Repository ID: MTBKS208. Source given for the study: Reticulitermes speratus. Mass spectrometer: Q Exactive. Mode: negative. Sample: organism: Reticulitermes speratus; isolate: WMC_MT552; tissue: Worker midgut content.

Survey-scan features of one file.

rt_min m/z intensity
13.20 339.8383 1.4e4
13.22 274.8902 1.5e4
13.22 315.0503 1.5e4
13.25 375.8777 2.4e4
13.25 425.2577 2.2e4
13.28 340.2032 1.9e4
13.28 308.9068 1.6e4
13.28 334.8797 1.4e4
13.31 309.9210 2.1e4
13.31 384.8618 2.0e4
13.31 315.8928 1.6e4
13.31 237.9300 1.4e4
13.31 381.8594 1.4e4
13.34 434.8939 2.3e4
13.34 350.9235 1.9e4
13.34 343.1242 1.8e4
13.34 257.9132 1.6e4
13.34 344.8520 1.5e4
13.36 492.8213 1.8e4
13.36 505.8330 1.6e4
13.36 530.8662 1.5e4
13.36 431.8793 1.4e4
13.39 521.8450 2.0e4
13.39 521.8092 1.9e4
13.39 295.9157 1.5e4
13.42 342.8246 1.8e4
13.42 380.8658 1.8e4
13.42 277.1444 1.6e4
13.42 410.9347 1.6e4
13.42 381.8778 1.4e4
13.44 405.8492 1.8e4
13.44 276.9069 1.7e4
13.44 417.8550 1.6e4
13.44 470.8131 1.5e4
13.49 511.8176 1.6e4
13.49 402.9384 1.5e4
13.49 337.9523 1.5e4
13.49 370.9317 1.5e4
13.49 250.9077 1.5e4
13.49 294.9541 1.4e4
13.52 354.9573 2.0e4
13.52 408.8231 2.0e4
13.52 586.8184 1.9e4
13.52 241.8824 1.4e4
13.55 475.8492 2.9e4
13.55 492.8045 1.6e4
13.55 542.8219 1.6e4
13.55 366.8869 1.6e4
13.55 520.7760 1.5e4
13.59 602.7923 1.8e4
13.59 346.9244 1.7e4
13.59 248.8871 1.4e4
13.61 256.9368 1.7e4
13.61 589.7625 1.5e4
13.61 340.9070 1.5e4
13.61 290.0099 1.4e4
13.61 387.8329 1.4e4
13.64 342.8542 2.6e4
13.64 312.8556 1.6e4
13.64 535.8047 1.4e4
13.64 467.8186 1.4e4
13.68 276.9067 1.9e4
13.68 540.3302 1.9e4
13.68 452.8468 1.7e4
13.71 325.8622 2.6e4
13.71 475.8090 2.0e4
13.71 556.8153 1.7e4
13.71 439.8143 1.6e4
13.71 519.8306 1.6e4
13.74 440.7916 1.6e4
13.74 326.8518 1.6e4
13.74 309.8795 1.4e4
13.76 321.9046 2.0e4
13.76 243.8798 1.7e4
13.76 257.9132 1.5e4
13.76 221.8420 1.4e4
13.79 405.8498 1.6e4
13.79 325.8330 1.4e4
13.81 434.3101 2.2e4
13.81 344.9790 1.9e4
13.81 363.9039 1.8e4
13.81 446.9053 1.7e4
13.81 521.8445 1.6e4
13.81 387.8932 1.5e4
13.81 334.8796 1.4e4
13.84 300.0047 1.4e4
13.88 283.9293 2.2e4
13.88 585.8202 2.1e4
13.88 379.1370 1.7e4
13.88 391.8522 1.6e4
13.88 237.0000 1.5e4
13.90 550.7984 3.0e4
13.90 489.8283 2.2e4
13.90 523.8500 1.7e4
13.90 298.9641 1.5e4
13.93 469.8304 2.4e4
13.93 492.8215 1.9e4
13.96 546.8386 1.7e4
13.96 511.8186 1.6e4
13.96 306.9454 1.6e4
13.96 348.8698 1.4e4
13.99 488.8783 2.2e4
13.99 348.9393 1.7e4
13.99 326.8300 1.7e4
13.99 344.8650 1.4e4
14.02 291.8837 3.0e4
14.02 226.9611 2.1e4
14.02 334.9509 1.7e4
14.02 505.8340 1.5e4
14.05 539.8226 2.2e4
14.05 261.8510 1.9e4
14.05 340.9071 1.7e4
14.05 296.9132 1.5e4
14.05 396.9093 1.5e4
14.08 465.8195 2.2e4
14.08 440.8405 1.8e4
14.08 502.8576 1.5e4
14.11 500.7838 3.0e4
14.11 289.9365 2.4e4
14.11 445.8321 2.4e4
14.11 250.9076 2.0e4
14.11 277.1445 1.7e4
14.11 383.8803 1.6e4
14.11 260.9831 1.4e4
14.14 295.9157 1.8e4
14.14 624.2227 1.6e4
14.14 241.8823 1.6e4
14.14 451.8441 1.5e4
14.14 244.9853 1.4e4
14.18 387.8931 1.8e4
14.18 257.9932 1.6e4
14.20 455.7868 2.4e4
14.20 476.8480 2.1e4
14.20 391.8175 2.1e4
14.20 484.7896 2.0e4
14.20 340.8358 1.6e4
14.23 495.3797 3.6e4
14.23 508.8746 2.0e4
14.23 344.9790 1.7e4
14.23 434.8938 1.6e4
14.26 409.9558 1.4e4
14.26 592.8348 1.4e4
14.29 424.8322 1.7e4
14.29 338.9164 1.7e4
14.29 422.8213 1.6e4
14.31 530.8662 1.5e4
14.31 482.7911 1.5e4
14.35 536.8041 2.5e4
14.35 351.8676 1.7e4
14.35 409.8677 1.5e4
14.35 304.9581 1.5e4
14.37 241.8919 2.1e4
14.37 556.7945 1.7e4
14.37 343.0451 1.5e4
14.40 362.8646 1.4e4
14.40 357.0611 1.4e4
14.44 410.8121 1.6e4
14.44 366.8862 1.6e4
14.44 507.3170 1.5e4
14.44 432.8202 1.4e4
14.47 703.2628 2.0e4
14.49 508.8738 1.6e4
14.52 492.8048 2.3e4
14.52 386.8416 1.7e4
14.52 440.7918 1.7e4
14.52 602.7918 1.5e4
14.55 473.8383 1.6e4
14.58 485.8396 2.0e4
14.58 398.8857 1.4e4
14.61 393.8931 2.1e4
14.61 459.8048 2.0e4
14.61 387.8931 1.9e4
14.61 376.8909 1.9e4
14.61 374.8954 1.5e4
14.64 299.9605 2.7e4
14.64 529.8010 1.5e4
14.64 426.8668 1.5e4
14.64 480.9899 1.4e4
14.67 280.9829 2.6e4
14.70 571.2813 3.7e4
14.70 600.2349 3.0e4
14.70 607.2519 2.9e4
14.70 623.2246 2.5e4
14.70 311.8519 2.5e4
14.70 561.2548 2.2e4
14.70 557.2375 2.1e4
14.70 332.8698 1.7e4
14.70 276.9952 1.6e4
14.70 380.8654 1.5e4
14.70 703.2621 1.5e4
14.74 467.2648 2.0e4
14.77 292.9583 1.6e4
14.77 440.8403 1.6e4
14.77 343.1242 1.5e4
14.80 382.8848 1.9e4
14.80 520.7764 1.8e4
14.84 243.8798 1.4e4
14.90 374.8463 1.9e4
14.90 323.0285 1.9e4
14.90 521.8443 1.8e4
